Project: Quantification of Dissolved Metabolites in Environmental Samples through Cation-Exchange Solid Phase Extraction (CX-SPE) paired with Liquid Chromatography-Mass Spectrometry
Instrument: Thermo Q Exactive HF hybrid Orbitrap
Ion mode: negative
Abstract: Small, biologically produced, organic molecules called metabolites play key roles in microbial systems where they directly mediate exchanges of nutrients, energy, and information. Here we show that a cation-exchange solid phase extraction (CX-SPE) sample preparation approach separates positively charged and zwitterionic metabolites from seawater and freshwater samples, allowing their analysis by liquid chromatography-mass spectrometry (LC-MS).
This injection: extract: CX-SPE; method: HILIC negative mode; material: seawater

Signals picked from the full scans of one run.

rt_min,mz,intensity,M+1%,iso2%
1.67,202.074,2.0e5,-,-
1.67,183.067,2.0e5,-,-
1.67,84.008,1.6e5,-,-
1.67,98.035,1.5e5,-,-
1.67,94.029,1.4e5,-,-
1.69,215.083,2.7e5,-,-
1.69,182.028,1.5e5,-,-
1.69,149.009,1.4e5,-,-
1.71,155.107,2.8e5,-,-
1.71,116.934,2.6e5,-,-
1.72,207.082,1.4e5,-,-
1.72,110.024,1.3e5,-,-
1.72,134.894,1.2e5,-,-
1.72,191.094,1.1e5,-,-
1.72,85.040,1.1e5,-,-
1.74,293.177,1.0e5,-,-
1.74,115.003,6.1e4,-,-
1.75,101.060,1.9e5,-,-
1.75,199.097,1.6e5,-,-
1.75,151.039,1.1e5,-,-
1.77,201.113,1.9e5,-,-
1.77,165.019,1.6e5,-,-
1.77,238.128,9.0e4,-,-
1.77,71.013,7.8e4,-,-
1.77,112.998,6.9e4,-,-
1.77,175.076,5.5e4,-,-
1.77,138.055,4.1e4,-,-
1.78,173.118,2.5e5,-,-
1.78,167.107,1.1e5,-,-
1.78,211.074,7.8e4,-,-
1.78,181.051,6.2e4,-,-
1.78,181.086,5.0e4,-,-
1.80,148.076,7.3e4,-,-
1.80,195.067,4.2e4,-,-
1.81,118.029,1.6e5,-,-
1.81,190.051,1.4e5,-,-
1.81,145.123,1.3e5,-,-
1.81,146.060,1.2e5,-,-
1.81,227.105,7.2e4,-,-
1.81,84.044,5.9e4,-,-
